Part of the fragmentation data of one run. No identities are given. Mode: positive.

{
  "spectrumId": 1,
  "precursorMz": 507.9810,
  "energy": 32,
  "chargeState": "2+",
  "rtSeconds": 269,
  "mass": [84.0446, 84.0809, 86.0966, 101.0710, 110.0718, 112.0876, 116.0710, 129.1022, 130.0507, 130.1060, 147.0772, 302.7891, 387.7345, 435.7658, 503.4758, 553.7822, 643.2855, 774.4589],
  "relInt": [42, 58, 48, 16, 61, 13, 21, 100, 11, 20, 14, 14, 14, 14, 16, 13, 16, 12]
}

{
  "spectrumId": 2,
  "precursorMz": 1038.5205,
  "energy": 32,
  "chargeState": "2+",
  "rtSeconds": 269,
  "mass": [225.0975, 259.5954, 284.1353, 744.3273, 896.9677, 897.3979, 951.4747, 951.9855, 965.4766, 965.9692, 974.4725, 1016.4940, 1016.9943, 1029.4998, 1029.9934, 1030.4973, 1332.7120, 1333.7146],
  "relInt": [15, 13, 16, 79, 21, 14, 21, 14, 32, 30, 14, 43, 24, 38, 100, 49, 46, 15]
}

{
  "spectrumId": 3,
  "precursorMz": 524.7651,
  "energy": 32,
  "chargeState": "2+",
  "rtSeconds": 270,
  "mass": [84.0443, 84.0810, 86.0961, 101.0709, 110.0714, 129.1025, 136.0752, 165.0555, 166.0618, 182.0813, 301.1287, 302.1300, 509.7507, 515.7542, 519.7336, 524.7643, 692.6713, 693.0070],
  "relInt": [26, 15, 15, 10, 92, 12, 36, 8, 9, 9, 21, 8, 13, 10, 12, 100, 17, 9]
}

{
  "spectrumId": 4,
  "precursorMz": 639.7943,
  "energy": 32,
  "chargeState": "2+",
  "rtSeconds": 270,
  "mass": [101.0709, 105.0661, 106.0499, 110.0716, 129.1025, 175.0718, 181.0615, 193.0827, 199.0718, 216.0988, 227.0674, 303.1291, 337.1483, 355.1628, 383.1576, 587.2729, 754.3265, 853.4034],
  "relInt": [61, 27, 59, 36, 72, 42, 32, 92, 30, 64, 35, 25, 45, 100, 33, 28, 32, 38]
}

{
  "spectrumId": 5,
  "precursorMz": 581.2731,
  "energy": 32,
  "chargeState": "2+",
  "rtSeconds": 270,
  "mass": [84.0444, 84.0808, 101.0708, 102.0547, 110.0712, 129.1025, 130.0499, 141.0661, 147.0768, 159.0767, 187.0714, 217.0816, 234.1082, 488.2373, 581.2695, 704.3483, 928.4338, 929.4316],
  "relInt": [41, 18, 19, 20, 17, 35, 63, 37, 100, 53, 39, 20, 85, 20, 38, 16, 28, 15]
}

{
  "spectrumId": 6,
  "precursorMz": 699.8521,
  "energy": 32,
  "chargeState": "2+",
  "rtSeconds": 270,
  "mass": [110.0712, 129.1031, 130.0506, 147.0779, 186.1263, 636.6408, 641.9894, 651.3196, 651.6544, 677.8472, 678.3363, 685.3218, 690.7928, 694.0233, 694.3342, 694.6678, 744.3220, 887.4383],
  "relInt": [100, 29, 11, 11, 13, 13, 13, 17, 13, 28, 16, 12, 11, 13, 44, 32, 31, 13]
}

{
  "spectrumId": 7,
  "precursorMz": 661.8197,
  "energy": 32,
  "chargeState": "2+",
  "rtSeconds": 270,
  "mass": [129.1025, 187.1450, 222.1221, 240.1360, 272.0866, 359.1194, 456.1693, 569.2769, 609.3074, 618.3110, 652.8133, 653.3134, 661.8203, 754.3425, 755.3465, 861.4663, 882.4341, 1083.5219],
  "relInt": [15, 2, 2, 3, 2, 2, 6, 2, 2, 2, 4, 2, 100, 6, 2, 3, 2, 2]
}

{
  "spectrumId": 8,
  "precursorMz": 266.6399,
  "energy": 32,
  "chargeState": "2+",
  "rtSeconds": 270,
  "mass": [69.0700, 84.0445, 86.0965, 99.0551, 101.0711, 117.0655, 127.0502, 129.0661, 132.1021, 145.0616, 197.1285, 226.1178, 226.6117, 235.1244, 240.0982, 255.1086, 273.1184, 366.1410],
  "relInt": [20, 67, 100, 10, 58, 10, 18, 14, 19, 16, 16, 9, 20, 25, 17, 11, 9, 11]
}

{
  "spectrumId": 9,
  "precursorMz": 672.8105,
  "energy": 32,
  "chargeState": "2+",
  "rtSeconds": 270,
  "mass": [110.0715, 126.0551, 129.1023, 274.0939, 606.2904, 629.2964, 629.7911, 641.8083, 642.3196, 654.7853, 655.2922, 663.7980, 664.2938, 672.8122, 679.8485, 680.3535, 824.9411, 1322.6074],
  "relInt": [6, 2, 3, 2, 2, 10, 4, 3, 2, 2, 2, 6, 4, 100, 2, 2, 2, 2]
}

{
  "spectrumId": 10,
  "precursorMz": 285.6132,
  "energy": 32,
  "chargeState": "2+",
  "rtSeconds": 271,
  "mass": [84.0443, 84.0806, 86.0965, 129.1017, 173.0923, 183.0654, 197.0636, 206.0686, 206.5657, 220.0668, 229.0719, 248.0965, 276.6086, 277.1069, 285.6134, 312.0969, 383.1367, 427.1242],
  "relInt": [15, 7, 68, 6, 12, 6, 8, 18, 8, 7, 11, 22, 18, 11, 100, 11, 12, 12]
}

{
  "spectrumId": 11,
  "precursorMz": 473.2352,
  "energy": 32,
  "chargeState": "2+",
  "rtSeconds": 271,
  "mass": [72.0810, 84.0447, 84.0811, 87.0555, 101.0715, 102.0552, 118.0862, 124.0395, 129.1023, 141.0661, 159.0765, 172.0721, 187.0718, 239.1505, 240.1343, 271.1406, 361.2072, 473.2416],
  "relInt": [66, 39, 36, 30, 20, 37, 31, 24, 90, 67, 100, 22, 77, 28, 36, 20, 33, 26]
}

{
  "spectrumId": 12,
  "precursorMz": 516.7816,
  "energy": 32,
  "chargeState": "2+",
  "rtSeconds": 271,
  "mass": [72.0808, 84.0443, 84.0806, 86.0965, 101.0709, 102.0552, 105.0655, 110.0711, 116.0710, 129.1023, 141.0666, 159.0754, 187.0718, 199.0718, 201.1258, 508.2608, 516.7798, 681.8243],
  "relInt": [8, 15, 18, 7, 7, 7, 4, 29, 4, 23, 9, 10, 5, 8, 4, 4, 100, 4]
}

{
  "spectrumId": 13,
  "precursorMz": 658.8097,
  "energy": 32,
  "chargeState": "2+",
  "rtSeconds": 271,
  "mass": [101.0709, 110.0715, 129.1024, 147.0774, 159.0774, 187.1446, 586.5931, 606.2929, 610.3053, 643.2829, 644.2776, 650.2823, 653.3242, 653.6185, 756.3583, 879.3967, 882.4512, 956.4702],
  "relInt": [13, 100, 31, 7, 8, 12, 7, 7, 8, 33, 9, 8, 24, 12, 10, 11, 9, 7]
}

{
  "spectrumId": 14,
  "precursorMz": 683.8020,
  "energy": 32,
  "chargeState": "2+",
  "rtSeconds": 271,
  "mass": [110.0717, 126.0554, 129.1028, 130.0504, 138.0555, 144.0666, 147.0779, 186.0756, 201.1240, 204.0907, 216.0965, 229.1208, 268.1755, 344.1436, 741.0626, 808.4004, 808.7303, 809.0627],
  "relInt": [100, 29, 38, 22, 33, 26, 22, 19, 39, 15, 15, 15, 13, 17, 20, 26, 17, 15]
}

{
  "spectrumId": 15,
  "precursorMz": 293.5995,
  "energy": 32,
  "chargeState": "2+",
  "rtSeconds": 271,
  "mass": [64.4978, 84.0448, 86.0965, 101.0706, 122.4743, 132.1018, 150.6608, 162.0771, 214.0571, 228.0513, 228.5538, 249.5669, 269.0317, 276.0808, 285.0868, 293.6013, 297.0268, 302.8178],
  "relInt": [12, 73, 100, 39, 16, 39, 14, 19, 77, 34, 17, 19, 19, 18, 25, 24, 62, 22]
}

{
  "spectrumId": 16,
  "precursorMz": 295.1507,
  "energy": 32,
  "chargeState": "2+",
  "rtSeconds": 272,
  "mass": [60.0447, 84.0445, 86.0965, 87.0554, 101.0714, 115.0504, 132.1021, 184.0729, 197.1290, 198.0873, 201.0999, 216.0975, 240.0972, 243.1349, 246.1162, 255.1219, 312.1309, 313.1147],
  "relInt": [12, 80, 100, 20, 19, 24, 36, 13, 18, 18, 17, 12, 12, 12, 23, 21, 15, 12]
}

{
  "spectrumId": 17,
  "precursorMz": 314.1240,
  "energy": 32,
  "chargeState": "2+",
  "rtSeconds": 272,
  "mass": [84.0445, 86.0965, 170.5500, 226.0664, 234.5793, 235.0724, 235.5742, 248.5760, 249.0695, 257.5822, 258.0829, 305.6124, 310.0838, 314.1238, 338.0781, 369.1197, 484.1467, 514.1631],
  "relInt": [8, 59, 20, 9, 21, 44, 6, 14, 19, 84, 18, 7, 6, 100, 6, 9, 10, 8]
}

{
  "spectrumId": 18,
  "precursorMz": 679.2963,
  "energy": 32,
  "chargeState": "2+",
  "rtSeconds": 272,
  "mass": [101.0717, 102.0552, 124.0397, 129.1024, 141.0658, 159.0766, 187.0723, 430.1581, 528.7498, 529.2307, 586.2622, 586.7667, 661.7661, 670.2919, 670.7836, 679.2962, 900.4020, 1171.5033],
  "relInt": [2, 3, 2, 3, 7, 7, 4, 2, 5, 5, 8, 4, 2, 3, 3, 100, 2, 2]
}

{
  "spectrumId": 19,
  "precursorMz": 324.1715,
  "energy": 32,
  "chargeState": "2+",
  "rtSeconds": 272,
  "mass": [56.0499, 70.0653, 74.0601, 84.0444, 86.0964, 102.0551, 140.0702, 168.0652, 175.1195, 185.0924, 203.1028, 231.0972, 284.6409, 288.2023, 304.1607, 417.2460, 433.2034, 546.2897],
  "relInt": [23, 13, 100, 62, 20, 20, 23, 16, 15, 16, 60, 23, 18, 15, 34, 84, 18, 42]
}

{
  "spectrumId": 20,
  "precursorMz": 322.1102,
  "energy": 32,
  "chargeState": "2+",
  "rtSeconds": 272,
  "mass": [84.0445, 86.0965, 87.0554, 101.0710, 132.1023, 169.5311, 178.5356, 214.0554, 242.5653, 243.0645, 247.5565, 256.5627, 257.0628, 313.5984, 322.1102, 326.0523, 354.0489, 366.0504],
  "relInt": [50, 88, 14, 45, 18, 19, 15, 36, 80, 22, 12, 100, 28, 18, 55, 15, 51, 16]
}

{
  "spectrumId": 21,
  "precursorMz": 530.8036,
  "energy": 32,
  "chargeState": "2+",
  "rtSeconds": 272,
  "mass": [84.0807, 86.0965, 110.0715, 129.1024, 141.1027, 156.0771, 156.1031, 183.1137, 201.1235, 229.1185, 455.2581, 492.9426, 525.2852, 530.8063, 532.8003, 624.8588, 682.3755, 682.8589],
  "relInt": [21, 33, 90, 40, 8, 38, 8, 9, 100, 18, 9, 9, 12, 38, 12, 12, 51, 10]
}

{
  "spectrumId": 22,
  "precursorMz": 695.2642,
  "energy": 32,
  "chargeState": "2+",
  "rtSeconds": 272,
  "mass": [101.0711, 106.0500, 110.0715, 129.1024, 141.0658, 187.0705, 195.0789, 216.0980, 217.0808, 226.1571, 306.1430, 602.2474, 624.2874, 656.6245, 686.2596, 688.6426, 688.9719, 689.3025],
  "relInt": [21, 21, 100, 100, 19, 19, 39, 20, 18, 18, 18, 17, 32, 17, 27, 43, 69, 44]
}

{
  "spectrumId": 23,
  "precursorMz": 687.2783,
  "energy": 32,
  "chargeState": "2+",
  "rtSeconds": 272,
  "mass": [129.1030, 141.0665, 159.0758, 216.0968, 327.1289, 493.2135, 536.7328, 537.2324, 585.2351, 585.7358, 594.2468, 594.7421, 634.7592, 669.2771, 669.7568, 678.2777, 678.7710, 687.2811],
  "relInt": [6, 4, 3, 3, 4, 3, 14, 5, 4, 3, 17, 7, 3, 3, 4, 13, 6, 100]
}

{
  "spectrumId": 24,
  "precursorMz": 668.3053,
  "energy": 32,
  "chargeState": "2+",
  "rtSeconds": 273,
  "mass": [101.0705, 102.0552, 106.0498, 129.1021, 141.0658, 159.0763, 175.0722, 187.0730, 193.0821, 216.0987, 303.1302, 355.1604, 615.7863, 616.2868, 659.7969, 668.3118, 928.4271, 1143.5231],
  "relInt": [54, 33, 42, 55, 62, 71, 37, 55, 100, 66, 34, 31, 52, 31, 36, 100, 43, 28]
}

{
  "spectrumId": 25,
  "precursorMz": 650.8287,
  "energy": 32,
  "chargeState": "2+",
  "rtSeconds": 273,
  "mass": [101.0709, 110.0713, 129.1024, 157.0976, 187.1442, 188.1475, 215.1399, 434.1846, 543.9343, 578.6119, 578.9398, 579.2703, 579.5987, 650.8270, 867.4113, 867.9022, 868.4097, 868.9031],
  "relInt": [15, 19, 29, 8, 100, 9, 14, 14, 8, 47, 53, 29, 11, 39, 50, 50, 23, 8]
}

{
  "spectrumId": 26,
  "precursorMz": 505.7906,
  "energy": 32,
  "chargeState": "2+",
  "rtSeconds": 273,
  "mass": [70.0652, 84.0808, 86.0963, 110.0719, 116.0704, 129.1022, 222.1248, 240.1364, 386.2280, 391.7164, 434.2589, 442.2757, 448.2599, 457.2656, 496.7854, 505.7913, 570.3862, 771.4481],
  "relInt": [5, 14, 3, 3, 8, 35, 3, 4, 3, 3, 4, 8, 4, 3, 3, 100, 3, 5]
}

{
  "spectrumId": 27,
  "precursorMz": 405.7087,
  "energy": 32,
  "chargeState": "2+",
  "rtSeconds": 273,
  "mass": [84.0812, 86.0964, 87.0555, 95.0606, 110.0714, 129.1026, 136.0872, 164.0818, 292.1416, 309.6552, 318.1691, 318.6601, 327.1710, 361.1981, 375.1974, 383.7137, 384.2137, 521.2877],
  "relInt": [16, 46, 20, 15, 17, 20, 46, 32, 24, 13, 14, 14, 19, 12, 18, 100, 32, 10]
}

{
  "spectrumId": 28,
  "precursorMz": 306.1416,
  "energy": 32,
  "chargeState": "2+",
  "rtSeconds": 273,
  "mass": [84.0448, 86.0963, 87.0554, 101.0709, 115.0504, 132.1022, 136.0626, 226.5928, 227.0885, 240.5917, 241.0934, 250.5904, 275.1060, 283.1385, 384.1506, 452.1922, 480.1801, 497.2309],
  "relInt": [30, 100, 59, 19, 50, 31, 20, 26, 14, 17, 16, 14, 17, 15, 16, 20, 39, 43]
}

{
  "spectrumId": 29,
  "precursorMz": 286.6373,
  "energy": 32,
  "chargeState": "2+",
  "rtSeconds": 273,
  "mass": [60.0447, 69.0705, 84.0445, 86.0964, 87.0554, 115.0499, 129.0662, 132.1022, 184.0715, 197.1292, 198.0902, 246.1176, 255.1212, 263.6357, 283.1041, 312.1295, 313.1168, 423.1647],
  "relInt": [13, 17, 100, 92, 22, 35, 15, 21, 17, 31, 18, 35, 27, 13, 16, 14, 20, 14]
}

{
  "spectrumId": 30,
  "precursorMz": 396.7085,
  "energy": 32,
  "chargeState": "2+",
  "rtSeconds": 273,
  "mass": [60.0447, 70.0288, 70.0653, 72.0808, 84.0445, 84.0810, 86.0965, 88.0396, 106.0498, 110.0717, 127.0867, 129.1021, 142.0863, 187.1078, 215.1032, 216.1355, 445.2760, 578.3105],
  "relInt": [16, 6, 6, 25, 7, 22, 41, 10, 48, 13, 12, 33, 9, 100, 16, 10, 8, 21]
}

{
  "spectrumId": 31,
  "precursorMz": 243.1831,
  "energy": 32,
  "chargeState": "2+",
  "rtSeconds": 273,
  "mass": [70.0655, 81.0701, 84.0444, 86.0969, 102.0911, 104.1069, 110.0710, 123.1165, 132.1024, 156.0479, 162.8995, 184.9111, 197.1279, 214.0549, 224.9198, 229.0029, 243.1826, 302.1951],
  "relInt": [18, 16, 54, 56, 100, 52, 16, 36, 68, 15, 17, 20, 77, 23, 16, 66, 86, 68]
}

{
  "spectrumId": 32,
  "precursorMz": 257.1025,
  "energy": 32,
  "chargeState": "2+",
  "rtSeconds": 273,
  "mass": [84.0445, 86.0963, 98.0600, 101.0711, 162.5530, 162.8986, 176.5515, 216.9163, 224.9184, 233.5844, 235.0745, 242.0969, 242.5993, 242.9295, 243.0160, 248.5855, 257.0999, 260.9433],
  "relInt": [25, 69, 12, 18, 36, 12, 17, 19, 22, 21, 20, 68, 19, 100, 18, 13, 75, 17]
}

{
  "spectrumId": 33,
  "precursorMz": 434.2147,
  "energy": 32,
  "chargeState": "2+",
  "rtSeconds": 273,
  "mass": [70.0648, 74.0600, 84.0443, 84.0804, 86.0965, 102.0547, 110.0714, 116.0706, 129.1024, 130.0493, 140.0710, 156.0768, 161.0914, 201.1227, 202.1262, 205.0829, 206.0866, 434.2141],
  "relInt": [17, 18, 52, 19, 73, 28, 100, 29, 42, 14, 18, 76, 12, 23, 19, 41, 32, 75]
}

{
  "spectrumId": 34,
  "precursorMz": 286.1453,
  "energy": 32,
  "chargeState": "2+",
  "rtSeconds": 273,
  "mass": [60.0447, 69.0698, 84.0444, 86.0965, 87.0552, 115.0502, 132.1027, 184.0728, 197.1293, 201.0961, 202.0839, 216.0963, 243.1300, 246.1165, 255.1209, 283.1045, 312.1315, 313.1134],
  "relInt": [13, 18, 96, 100, 27, 24, 20, 15, 33, 13, 12, 11, 15, 47, 21, 13, 14, 21]
}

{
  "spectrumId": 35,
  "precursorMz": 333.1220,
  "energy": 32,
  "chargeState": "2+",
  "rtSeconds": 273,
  "mass": [72.0809, 73.0843, 84.0447, 86.0965, 127.0864, 141.1022, 142.1055, 157.0816, 169.0976, 170.1012, 186.1238, 187.1269, 188.1289, 214.1178, 215.1223, 216.1231, 299.1495, 308.5932],
  "relInt": [64, 19, 16, 58, 18, 25, 15, 16, 22, 17, 100, 92, 93, 34, 48, 57, 19, 13]
}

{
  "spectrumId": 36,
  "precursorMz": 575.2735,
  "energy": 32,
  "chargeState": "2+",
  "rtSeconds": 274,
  "mass": [84.0444, 84.0808, 101.0710, 106.0500, 110.0715, 129.1023, 173.0562, 175.0716, 193.0819, 216.0981, 226.1198, 244.1307, 272.1241, 303.1304, 355.1630, 575.2684, 742.3755, 957.4692],
  "relInt": [73, 41, 74, 56, 31, 57, 21, 40, 100, 43, 31, 32, 34, 20, 20, 34, 29, 24]
}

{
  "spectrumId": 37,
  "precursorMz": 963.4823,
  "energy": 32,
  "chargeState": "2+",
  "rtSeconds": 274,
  "mass": [187.1444, 216.0969, 244.1298, 295.1398, 347.2283, 442.1943, 683.3121, 747.3561, 794.8854, 803.8947, 856.4069, 856.9045, 857.4194, 910.9924, 911.3948, 954.4678, 954.9641, 963.4683],
  "relInt": [16, 3, 3, 3, 4, 3, 3, 3, 2, 4, 18, 11, 3, 4, 4, 3, 4, 100]
}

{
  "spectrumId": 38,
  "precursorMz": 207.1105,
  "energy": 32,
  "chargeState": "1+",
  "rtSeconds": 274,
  "mass": [207.0190, 207.1105],
  "relInt": [1, 100]
}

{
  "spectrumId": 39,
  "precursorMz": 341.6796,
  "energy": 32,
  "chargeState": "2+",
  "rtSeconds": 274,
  "mass": [60.0447, 84.0449, 84.0813, 86.0965, 102.0555, 110.0712, 132.1024, 136.0763, 147.0775, 221.1037, 225.1312, 240.1400, 254.1385, 273.1186, 304.6816, 310.6756, 319.6848, 320.1849],
  "relInt": [54, 14, 14, 57, 13, 75, 16, 15, 14, 13, 20, 41, 14, 22, 14, 19, 100, 29]
}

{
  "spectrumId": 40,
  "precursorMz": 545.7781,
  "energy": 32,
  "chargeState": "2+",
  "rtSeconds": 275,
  "mass": [84.0444, 84.0810, 86.0959, 101.0710, 110.0717, 125.0712, 129.1026, 130.0497, 136.0757, 147.0765, 171.0753, 173.0929, 331.1614, 474.2306, 489.2398, 530.7728, 531.2736, 545.7775],
  "relInt": [16, 11, 8, 8, 31, 7, 10, 5, 5, 8, 5, 7, 16, 9, 15, 24, 9, 100]
}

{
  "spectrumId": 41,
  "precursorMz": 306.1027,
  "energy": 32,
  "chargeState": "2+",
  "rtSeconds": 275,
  "mass": [59.6504, 70.0650, 74.9565, 84.0438, 110.2010, 124.8845, 126.5447, 136.0614, 137.7433, 185.0237, 291.9359, 302.7960, 306.1017, 375.5661, 384.3192],
  "relInt": [26, 27, 26, 33, 30, 27, 29, 100, 30, 38, 32, 41, 92, 33, 32]
}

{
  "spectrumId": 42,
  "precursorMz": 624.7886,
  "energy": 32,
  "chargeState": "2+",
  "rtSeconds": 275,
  "mass": [110.0716, 129.1022, 130.0495, 141.0654, 159.0740, 201.1245, 216.0979, 241.0804, 273.1190, 330.1050, 352.0866, 374.1334, 375.1646, 396.1104, 581.3163, 617.9850, 618.3085, 1207.4097],
  "relInt": [100, 37, 17, 13, 15, 16, 13, 12, 69, 42, 17, 61, 83, 25, 12, 17, 16, 11]
}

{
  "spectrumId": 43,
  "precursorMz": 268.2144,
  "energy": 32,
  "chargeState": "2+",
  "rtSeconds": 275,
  "mass": [58.0656, 81.0698, 84.0812, 99.0806, 112.1123, 136.0615, 201.6595, 202.6634, 223.0774, 241.0867, 250.6959, 253.8796, 259.2112, 259.7039, 268.2148, 291.2109, 374.7169, 419.3393],
  "relInt": [17, 57, 38, 40, 66, 76, 25, 12, 21, 23, 31, 17, 21, 59, 100, 14, 13, 18]
}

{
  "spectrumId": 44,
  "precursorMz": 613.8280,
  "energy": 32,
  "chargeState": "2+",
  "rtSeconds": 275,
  "mass": [86.0962, 101.0710, 110.0718, 129.1023, 157.0982, 185.0919, 187.1443, 215.1386, 332.1437, 541.9446, 542.2682, 542.6125, 613.8298, 658.3521, 763.8848, 812.4045, 812.9083, 813.4028],
  "relInt": [6, 3, 10, 28, 3, 4, 20, 3, 4, 13, 11, 6, 100, 6, 2, 12, 10, 4]
}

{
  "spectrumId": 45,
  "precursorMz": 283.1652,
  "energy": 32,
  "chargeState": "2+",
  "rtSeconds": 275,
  "mass": [110.0713, 205.1526, 219.1494, 219.6504, 228.1548, 228.6544, 237.1609, 237.6610, 242.1514, 251.1576, 251.6546, 260.1624, 260.6644, 268.9836, 274.1592, 283.1665, 285.0099, 301.0610],
  "relInt": [30, 12, 33, 9, 40, 11, 18, 5, 7, 42, 16, 82, 25, 7, 20, 100, 41, 26]
}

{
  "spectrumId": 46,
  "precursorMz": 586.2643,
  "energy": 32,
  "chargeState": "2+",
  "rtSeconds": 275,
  "mass": [84.0443, 84.0807, 86.0959, 101.0709, 106.0495, 110.0711, 129.1019, 130.0499, 173.0560, 201.1236, 272.1294, 430.1555, 529.2333, 577.2576, 577.7521, 586.2651, 644.2552, 772.3419],
  "relInt": [15, 9, 5, 9, 3, 20, 14, 5, 4, 12, 3, 4, 6, 5, 9, 100, 3, 4]
}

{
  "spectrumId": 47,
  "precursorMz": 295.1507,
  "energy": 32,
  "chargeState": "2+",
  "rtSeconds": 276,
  "mass": [63.6740, 66.7882, 79.7133, 84.0451, 86.0965, 107.4079, 262.5463, 262.8940, 332.6677, 356.5944],
  "relInt": [22, 25, 20, 31, 100, 21, 26, 26, 25, 23]
}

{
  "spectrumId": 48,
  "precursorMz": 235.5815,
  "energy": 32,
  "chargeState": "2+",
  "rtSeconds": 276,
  "mass": [86.0965, 169.0628, 178.0683, 178.5669, 187.0735, 187.5748, 190.5661, 199.5712, 206.0632, 225.0177, 226.5772, 235.5813, 242.0444, 243.0291, 284.0914, 302.1023, 355.1277, 373.1380],
  "relInt": [15, 8, 41, 8, 100, 14, 14, 11, 9, 16, 6, 49, 7, 7, 8, 5, 12, 6]
}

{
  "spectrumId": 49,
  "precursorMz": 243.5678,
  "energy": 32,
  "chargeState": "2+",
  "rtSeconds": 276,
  "mass": [70.0289, 88.0396, 90.0551, 162.0439, 176.0409, 185.0466, 185.5493, 191.0469, 200.0512, 212.0522, 234.5624, 235.0551, 254.0590, 282.0516, 309.0649, 336.0626, 337.0565, 397.0808],
  "relInt": [13, 21, 36, 13, 22, 100, 14, 19, 14, 14, 11, 23, 10, 10, 11, 10, 20, 14]
}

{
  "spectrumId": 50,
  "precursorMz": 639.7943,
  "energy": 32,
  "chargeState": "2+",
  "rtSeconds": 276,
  "mass": [101.0711, 106.0499, 129.1022, 175.0721, 181.0611, 193.0818, 199.0702, 216.0982, 284.0869, 303.1317, 337.1510, 355.1619, 383.1565, 511.2166, 578.2675, 639.7971, 754.3320, 853.4077],
  "relInt": [60, 50, 54, 32, 27, 89, 22, 49, 21, 21, 36, 100, 38, 20, 25, 51, 29, 33]
}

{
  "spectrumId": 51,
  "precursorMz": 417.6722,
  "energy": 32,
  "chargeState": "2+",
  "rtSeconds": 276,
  "mass": [70.0653, 86.0965, 87.1002, 88.0391, 133.0605, 141.1019, 183.1128, 201.1235, 202.1266, 203.1282, 229.1171, 230.1210, 231.1230, 244.0929, 328.1427, 330.1522, 345.1453, 346.1507],
  "relInt": [7, 39, 12, 16, 21, 7, 9, 100, 70, 75, 27, 24, 31, 11, 10, 13, 12, 47]
}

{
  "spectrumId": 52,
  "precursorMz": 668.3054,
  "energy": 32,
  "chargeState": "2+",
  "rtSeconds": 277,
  "mass": [101.0710, 102.0553, 106.0499, 129.1025, 141.0661, 159.0766, 175.0715, 187.0720, 193.0820, 216.0981, 303.1302, 572.2671, 615.7849, 659.3002, 659.7939, 668.3071, 928.4411, 1143.5262],
  "relInt": [44, 24, 33, 42, 50, 63, 29, 47, 84, 54, 25, 27, 33, 29, 26, 100, 44, 26]
}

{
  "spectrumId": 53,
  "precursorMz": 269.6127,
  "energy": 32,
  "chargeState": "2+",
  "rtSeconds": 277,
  "mass": [81.0700, 84.0446, 84.0809, 86.0962, 99.0797, 110.0708, 112.1119, 156.0769, 157.0603, 186.0396, 211.1049, 224.0925, 251.1370, 253.1194, 260.7097, 261.1010, 261.2135, 269.6128],
  "relInt": [27, 38, 19, 40, 22, 34, 25, 80, 23, 27, 73, 16, 21, 46, 37, 100, 17, 55]
}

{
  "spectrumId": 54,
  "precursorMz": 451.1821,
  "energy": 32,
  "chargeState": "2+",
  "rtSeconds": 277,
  "mass": [86.0961, 87.0553, 170.0443, 187.0715, 201.1236, 204.0978, 225.0187, 229.1187, 243.0307, 284.0889, 302.1013, 343.1607, 344.1457, 355.1299, 381.1081, 453.1288, 470.1555, 471.1608],
  "relInt": [12, 15, 18, 24, 57, 53, 19, 26, 13, 12, 12, 12, 14, 16, 15, 12, 100, 16]
}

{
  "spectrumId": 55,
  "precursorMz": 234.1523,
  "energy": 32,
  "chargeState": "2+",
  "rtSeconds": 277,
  "mass": [55.0546, 70.0292, 72.0809, 86.0963, 88.0398, 110.0716, 145.0509, 156.0769, 157.0804, 163.5448, 171.1498, 176.0416, 185.1646, 188.1293, 191.0483, 251.1518, 269.1606, 368.2299],
  "relInt": [8, 7, 95, 12, 5, 30, 9, 100, 5, 5, 11, 7, 6, 4, 5, 5, 13, 8]
}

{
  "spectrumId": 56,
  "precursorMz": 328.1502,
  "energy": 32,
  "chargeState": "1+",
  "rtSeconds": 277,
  "mass": [69.0699, 86.0965, 88.0396, 90.0554, 114.0916, 124.0395, 141.1024, 166.0859, 167.1173, 170.0446, 184.0965, 193.0974, 211.1077, 212.0923, 215.0643, 239.1016, 264.1345, 328.1528],
  "relInt": [16, 34, 26, 11, 17, 24, 42, 10, 24, 11, 23, 47, 100, 10, 15, 36, 42, 71]
}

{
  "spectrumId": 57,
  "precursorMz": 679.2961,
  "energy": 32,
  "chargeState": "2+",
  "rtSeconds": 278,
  "mass": [101.0712, 102.0549, 124.0401, 129.1017, 141.0658, 159.0766, 187.0710, 324.0811, 430.1544, 528.7497, 529.2375, 586.2653, 586.7671, 644.2637, 670.2857, 670.7827, 679.2955, 900.4009],
  "relInt": [3, 3, 2, 4, 7, 8, 4, 3, 3, 11, 7, 10, 3, 3, 3, 3, 100, 2]
}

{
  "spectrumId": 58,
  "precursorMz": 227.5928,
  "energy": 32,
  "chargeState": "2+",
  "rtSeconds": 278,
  "mass": [86.0965, 116.0706, 156.0824, 168.9267, 169.0716, 170.0807, 179.0849, 182.5761, 183.9118, 185.9281, 191.5815, 201.9243, 203.9379, 210.9936, 213.9237, 219.0782, 227.5936, 230.0035],
  "relInt": [100, 11, 10, 16, 13, 16, 13, 10, 76, 18, 15, 26, 28, 16, 15, 23, 10, 18]
}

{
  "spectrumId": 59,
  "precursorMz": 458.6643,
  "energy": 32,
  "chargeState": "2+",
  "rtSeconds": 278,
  "mass": [72.0809, 84.0445, 96.0445, 102.0550, 106.0498, 116.0706, 124.0397, 129.1023, 141.0659, 159.0766, 187.0707, 229.1574, 230.1569, 536.7332, 585.2426, 585.7399, 594.2480, 594.7449],
  "relInt": [33, 59, 22, 45, 26, 29, 30, 30, 91, 100, 46, 28, 28, 22, 19, 17, 80, 45]
}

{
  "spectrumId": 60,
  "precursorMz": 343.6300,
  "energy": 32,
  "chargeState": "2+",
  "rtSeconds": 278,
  "mass": [70.0288, 86.0965, 87.0554, 88.0394, 110.0712, 130.0652, 141.1023, 156.1018, 159.0923, 183.1136, 188.0697, 201.1234, 202.1257, 229.1182, 253.0926, 282.5950, 303.6010, 305.5978],
  "relInt": [5, 19, 28, 15, 15, 13, 5, 4, 9, 7, 7, 100, 5, 26, 8, 5, 6, 12]
}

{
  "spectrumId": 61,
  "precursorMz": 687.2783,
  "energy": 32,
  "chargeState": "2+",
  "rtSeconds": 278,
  "mass": [110.0714, 111.0753, 129.1019, 253.0922, 254.0957, 349.1226, 350.1223, 367.1382, 368.1371, 458.1846, 482.1588, 483.1659, 536.7318, 594.2487, 669.2504, 670.2228, 678.2776, 687.2681],
  "relInt": [27, 6, 4, 10, 5, 4, 5, 5, 5, 7, 4, 8, 9, 6, 5, 4, 7, 100]
}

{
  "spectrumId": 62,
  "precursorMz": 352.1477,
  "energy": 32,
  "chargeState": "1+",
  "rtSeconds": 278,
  "mass": [70.0655, 84.0451, 86.0968, 102.0550, 110.0719, 142.0490, 295.1646, 334.1501],
  "relInt": [29, 45, 41, 37, 100, 45, 33, 40]
}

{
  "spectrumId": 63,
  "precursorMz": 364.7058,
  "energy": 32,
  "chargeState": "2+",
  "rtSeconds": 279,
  "mass": [70.0652, 84.0445, 86.0963, 102.0549, 110.0596, 112.0870, 128.0707, 166.1140, 175.1189, 222.6562, 230.6349, 286.6407, 287.1776, 308.1640, 308.6642, 343.1850, 356.1952, 364.7059],
  "relInt": [8, 8, 7, 4, 6, 5, 8, 7, 5, 9, 7, 5, 12, 40, 9, 6, 4, 100]
}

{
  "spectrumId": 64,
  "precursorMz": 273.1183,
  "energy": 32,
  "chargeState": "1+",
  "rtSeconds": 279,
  "mass": [62.9820, 77.9686, 86.0960, 158.0191, 160.0344, 202.9114, 216.0482, 230.9074, 255.1047, 258.8997, 273.1185],
  "relInt": [1, 1, 1, 1, 2, 2, 5, 1, 1, 2, 100]
}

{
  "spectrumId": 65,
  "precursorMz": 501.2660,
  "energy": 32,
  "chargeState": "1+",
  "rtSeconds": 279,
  "mass": [216.0478, 273.1182],
  "relInt": [2, 100]
}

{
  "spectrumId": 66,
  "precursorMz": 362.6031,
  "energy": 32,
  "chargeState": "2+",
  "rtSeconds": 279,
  "mass": [86.0964, 110.0710, 130.0655, 132.0796, 132.1017, 159.0922, 185.0546, 188.0699, 194.0401, 202.5524, 215.5589, 231.0623, 260.0675, 353.5994, 354.0970, 362.6055, 413.0891, 538.1288],
  "relInt": [21, 12, 100, 9, 7, 75, 7, 21, 7, 18, 19, 13, 8, 55, 24, 39, 7, 8]
}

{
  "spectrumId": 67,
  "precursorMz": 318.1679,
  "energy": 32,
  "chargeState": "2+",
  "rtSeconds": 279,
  "mass": [84.0442, 85.0282, 110.0719, 130.0494, 156.0773, 218.1608, 232.1580, 241.1607, 246.1535, 255.1591, 269.1560, 286.6747, 292.1515, 295.1647, 295.6813, 309.6792, 352.2536, 454.2689],
  "relInt": [64, 26, 59, 93, 29, 25, 35, 20, 69, 57, 36, 21, 23, 23, 100, 28, 18, 35]
}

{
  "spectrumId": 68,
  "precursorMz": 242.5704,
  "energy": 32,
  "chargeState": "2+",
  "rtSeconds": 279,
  "mass": [104.1071, 165.9030, 183.9123, 184.9142, 196.9201, 201.9226, 203.9378, 209.9278, 211.9100, 213.9242, 214.9324, 219.9344, 224.9207, 227.9382, 228.0198, 229.0037, 229.9178, 230.0049],
  "relInt": [13, 6, 100, 10, 14, 27, 7, 5, 5, 6, 6, 4, 6, 32, 5, 17, 9, 5]
}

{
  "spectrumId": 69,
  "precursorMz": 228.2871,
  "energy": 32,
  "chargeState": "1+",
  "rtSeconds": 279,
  "mass": [69.0700, 70.0652, 86.0965, 116.0706],
  "relInt": [3, 9, 64, 100]
}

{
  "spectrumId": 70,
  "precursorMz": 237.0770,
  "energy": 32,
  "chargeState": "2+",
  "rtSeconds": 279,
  "mass": [73.0469, 89.0417, 91.0571, 107.0521, 174.9536, 188.9698, 192.9631, 204.9644, 206.9794, 207.0322, 207.0709, 218.9804, 222.9783, 223.0635, 224.0640, 225.0820, 237.0792, 255.0887],
  "relInt": [3, 1, 1, 2, 1, 1, 2, 2, 2, 1, 4, 1, 4, 17, 3, 1, 100, 1]
}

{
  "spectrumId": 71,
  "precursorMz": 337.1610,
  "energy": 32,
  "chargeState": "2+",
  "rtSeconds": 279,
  "mass": [70.0652, 72.0810, 84.0443, 98.0964, 102.0551, 112.0871, 114.0552, 130.0496, 148.0602, 152.0708, 195.1134, 213.1235, 214.1266, 239.1512, 241.1287, 337.1612, 433.2050, 434.2071],
  "relInt": [31, 20, 31, 35, 31, 18, 20, 16, 14, 26, 24, 100, 11, 12, 17, 38, 84, 15]
}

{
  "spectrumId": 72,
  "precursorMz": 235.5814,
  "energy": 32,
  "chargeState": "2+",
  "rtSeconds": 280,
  "mass": [86.0967, 114.0916, 122.0779, 178.0682, 178.5624, 178.9804, 187.0737, 187.5736, 190.5672, 199.5720, 207.0311, 225.0185, 235.5809, 243.0298, 284.0934, 302.1013, 355.1285, 373.1403],
  "relInt": [18, 7, 7, 32, 11, 8, 100, 16, 12, 17, 23, 9, 39, 12, 7, 11, 8, 9]
}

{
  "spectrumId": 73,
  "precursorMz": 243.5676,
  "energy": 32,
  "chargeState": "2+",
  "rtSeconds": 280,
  "mass": [60.0811, 83.0492, 85.0285, 101.0596, 144.1010, 185.0811],
  "relInt": [5, 14, 100, 5, 4, 60]
}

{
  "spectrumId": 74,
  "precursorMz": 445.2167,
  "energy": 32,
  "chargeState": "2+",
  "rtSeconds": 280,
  "mass": [72.0809, 84.0445, 84.0809, 101.0710, 102.0551, 118.0863, 129.1023, 181.0610, 227.0654, 239.1503, 240.1339, 337.1502, 355.1611, 361.2078, 383.1559, 472.2440, 489.2678, 754.3361],
  "relInt": [100, 39, 19, 12, 17, 23, 67, 13, 12, 20, 23, 25, 59, 23, 12, 15, 16, 12]
}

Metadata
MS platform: Thermo Q Exactive HF-X Orbitrap
Run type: pooled QC
This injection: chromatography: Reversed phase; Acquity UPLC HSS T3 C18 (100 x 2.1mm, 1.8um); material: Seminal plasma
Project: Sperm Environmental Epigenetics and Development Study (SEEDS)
